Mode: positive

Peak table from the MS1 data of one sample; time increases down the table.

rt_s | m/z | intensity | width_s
1060 | 1314.646 | 4.6e1 | 9
1060 | 1022.564 | 3.9e1 | 7
1060 | 644.568 | 3.4e1 | 9
1060 | 703.809 | 2.8e1 | 5
1060 | 637.595 | 2.6e1 | 5
1060 | 796.728 | 1.6e1 | 3
1060 | 1075.671 | 1.4e1 | 4
1060 | 1076.689 | 1.3e1 | 7
1061 | 870.712 | 5.2e1 | 9
1061 | 1000.664 | 1.8e1 | 5
1061 | 446.870 | 1.8e1 | 5
1061 | 648.604 | 5.7e1 | 7
1061 | 673.845 | 5.5e1 | 10
1061 | 1074.649 | 4.2e1 | 7
1061 | 595.569 | 3.1e1 | 4
1061 | 1210.602 | 2.5e1 | 7
1061 | 572.470 | 2.5e1 | 8
1061 | 1414.553 | 2.4e1 | 6
1061 | 1285.668 | 2.2e1 | 5
1061 | 680.651 | 1.9e1 | 5
1061 | 556.530 | 1.8e1 | 7
1062 | 741.828 | 6.5e1 | 9
1062 | 938.689 | 4.5e1 | 8
1062 | 550.497 | 4.4e1 | 6
1062 | 623.587 | 4.3e1 | 7
1062 | 959.498 | 2.9e1 | 3
1062 | 1149.701 | 2.9e1 | 3
1062 | 1007.666 | 2.2e1 | 5
1062 | 1178.657 | 6.0e1 | 4
1062 | 552.505 | 5.4e1 | 5
1062 | 877.786 | 4.9e1 | 9
1062 | 658.584 | 3.5e1 | 4
1062 | 771.786 | 3.4e1 | 6
1062 | 1450.590 | 3.0e1 | 9
1062 | 611.599 | 2.2e1 | 5
1062 | 1126.643 | 2.1e1 | 3
1062 | 1249.629 | 1.8e1 | 5
1063 | 662.616 | 5.2e1 | 5
1063 | 1382.626 | 3.2e1 | 5
1063 | 678.641 | 3.2e1 | 4
1063 | 631.563 | 2.6e1 | 5
1063 | 1221.646 | 2.2e1 | 3
1063 | 1489.587 | 1.7e1 | 3
1063 | 596.564 | 6.0e1 | 12
1063 | 809.799 | 5.8e1 | 12
1063 | 1110.694 | 5.7e1 | 4
1063 | 660.598 | 5.2e1 | 6
1063 | 536.475 | 4.0e1 | 5
1063 | 595.556 | 3.7e1 | 5
1063 | 773.750 | 3.1e1 | 3
1063 | 567.529 | 3.0e1 | 4
1063 | 1421.675 | 2.4e1 | 4
1063 | 839.769 | 2.3e1 | 5
1064 | 524.480 | 4.6e1 | 8
1064 | 526.500 | 4.3e1 | 4
1064 | 441.280 | 3.7e1 | 3
1064 | 557.440 | 2.3e1 | 6
1064 | 530.805 | 2.3e1 | 6
1064 | 635.830 | 2.0e1 | 3
1064 | 620.567 | 7.4e1 | 4
1064 | 494.429 | 2.7e1 | 8
1064 | 549.479 | 2.5e1 | 4
1064 | 446.864 | 2.3e1 | 4
1064 | 575.492 | 2.2e1 | 6
1064 | 922.723 | 2.1e1 | 5
1064 | 473.196 | 1.9e1 | 6
1064 | 612.498 | 1.8e1 | 4
1064 | 780.822 | 1.4e1 | 5
1065 | 648.596 | 6.6e1 | 9
1065 | 621.405 | 6.6e1 | 5
1065 | 578.533 | 4.9e1 | 3
1065 | 688.610 | 3.8e1 | 4
1065 | 635.595 | 3.7e1 | 5
1065 | 609.579 | 3.7e1 | 5
1065 | 605.540 | 3.7e1 | 4
1065 | 684.599 | 2.7e1 | 5
1065 | 242.923 | 2.2e1 | 4
1065 | 714.638 | 2.1e1 | 4
1065 | 1043.732 | 1.7e1 | 4
1065 | 691.657 | 1.6e1 | 4
1065 | 590.528 | 5.9e1 | 10
1065 | 582.559 | 5.6e1 | 3
1065 | 564.517 | 5.5e1 | 5
1065 | 734.744 | 4.8e1 | 2
1065 | 619.556 | 4.5e1 | 4
1065 | 630.542 | 3.8e1 | 7
1065 | 326.868 | 2.5e1 | 4
1065 | 661.601 | 2.5e1 | 6
1066 | 606.549 | 7.4e1 | 4
1066 | 622.591 | 7.2e1 | 5
1066 | 636.593 | 7.0e1 | 4
1066 | 618.560 | 5.6e1 | 6
1066 | 576.509 | 5.4e1 | 8
1066 | 568.538 | 5.1e1 | 8
1066 | 638.601 | 5.1e1 | 7
1066 | 401.917 | 4.7e1 | 7
1066 | 579.528 | 3.4e1 | 7
1066 | 486.232 | 3.3e1 | 6
1066 | 532.453 | 2.2e1 | 3
1066 | 480.424 | 1.6e1 | 3
1067 | 566.527 | 7.4e1 | 15
1067 | 606.556 | 7.3e1 | 6
1067 | 650.610 | 6.1e1 | 8
1067 | 632.571 | 5.5e1 | 10
1067 | 624.597 | 5.1e1 | 4
1067 | 674.615 | 4.3e1 | 6
1067 | 644.577 | 4.2e1 | 2
1067 | 548.482 | 4.2e1 | 4
1067 | 726.620 | 1.8e1 | 3
1067 | 492.410 | 1.6e1 | 3
1067 | 620.574 | 7.1e1 | 4
1067 | 540.516 | 4.3e1 | 5
1067 | 649.596 | 3.7e1 | 8
1067 | 520.449 | 3.5e1 | 5
1067 | 522.463 | 2.8e1 | 7
1069 | 651.630 | 2.7e1 | 5
1069 | 102.037 | 6.2e1 | 3
1069 | 105.969 | 4.6e1 | 3
1070 | 449.241 | 7.1e1 | 3
1070 | 284.901 | 7.0e1 | 3
1070 | 102.513 | 6.0e1 | 2
1070 | 137.969 | 5.7e1 | 4
1070 | 138.978 | 4.8e1 | 4
1070 | 336.874 | 3.0e1 | 3
1070 | 195.990 | 2.7e1 | 8
1070 | 108.965 | 2.6e1 | 3
1070 | 114.021 | 2.2e1 | 2
1070 | 370.812 | 3.8e1 | 3
1070 | 137.965 | 3.8e1 | 7
1070 | 178.989 | 3.6e1 | 3
1070 | 366.792 | 2.7e1 | 2
1071 | 358.790 | 4.2e1 | 7
1071 | 126.973 | 4.2e1 | 7
1072 | 124.963 | 2.6e1 | 8
1072 | 165.986 | 7.3e1 | 3
1072 | 283.901 | 3.3e1 | 6
1073 | 425.735 | 4.0e1 | 6
1073 | 374.769 | 1.9e1 | 5
1073 | 139.468 | 1.3e1 | 3
1073 | 253.904 | 5.9e1 | 4
1073 | 314.796 | 2.3e1 | 5
1074 | 359.800 | 2.4e1 | 6
1074 | 127.973 | 2.0e1 | 4
1074 | 592.603 | 1.4e1 | 4
1074 | 421.770 | 3.3e1 | 4
1074 | 199.982 | 2.5e1 | 5
1074 | 463.700 | 1.3e1 | 8
1075 | 163.992 | 2.3e1 | 7
1075 | 145.934 | 3.9e1 | 6
1075 | 117.939 | 3.0e1 | 5
1075 | 200.995 | 2.5e1 | 5
1075 | 108.966 | 2.3e1 | 3
1075 | 454.768 | 2.0e1 | 3
1076 | 140.960 | 3.7e1 | 5
1076 | 110.524 | 3.2e1 | 14
1076 | 131.976 | 2.0e1 | 4
1076 | 109.023 | 1.4e1 | 6
1076 | 169.980 | 6.4e1 | 14
1076 | 199.987 | 3.1e1 | 7
1077 | 156.969 | 4.9e1 | 5
1077 | 143.967 | 3.2e1 | 2
1077 | 155.984 | 2.8e1 | 6
1077 | 512.784 | 2.1e1 | 6
1077 | 287.880 | 7.1e1 | 5
1077 | 242.880 | 3.3e1 | 4
1077 | 102.021 | 1.9e1 | 12
1078 | 318.777 | 2.1e1 | 3
1078 | 103.963 | 1.6e1 | 4
1078 | 408.771 | 5.2e1 | 16
1078 | 206.435 | 1.5e1 | 7
1079 | 159.971 | 7.6e1 | 4
1079 | 304.881 | 3.6e1 | 6
1079 | 153.982 | 2.0e1 | 4
1079 | 109.026 | 1.8e1 | 7
1079 | 406.776 | 1.6e1 | 5
1079 | 176.970 | 1.5e1 | 6
1079 | 171.994 | 6.4e1 | 14
1079 | 129.956 | 1.5e1 | 5
1079 | 133.972 | 1.3e1 | 3
1080 | 147.972 | 6.7e1 | 13
1080 | 100.515 | 1.9e1 | 9
1080 | 305.853 | 2.9e1 | 4
1080 | 146.980 | 2.1e1 | 8
1081 | 300.885 | 2.0e1 | 5
1081 | 200.990 | 1.6e1 | 4
1081 | 137.969 | 1.5e1 | 4
1081 | 363.773 | 3.4e1 | 7
1081 | 156.972 | 3.3e1 | 7
1081 | 131.973 | 2.4e1 | 6
1081 | 236.937 | 2.0e1 | 11
1081 | 572.654 | 1.5e1 | 4
1082 | 414.723 | 4.6e1 | 5
1082 | 385.811 | 2.4e1 | 5
1082 | 127.458 | 1.9e1 | 8
1082 | 125.475 | 1.7e1 | 11
1082 | 158.002 | 2.6e1 | 6
1083 | 185.960 | 4.4e1 | 10
1083 | 210.919 | 2.6e1 | 8
1083 | 114.973 | 6.7e1 | 11
1083 | 117.944 | 3.3e1 | 8
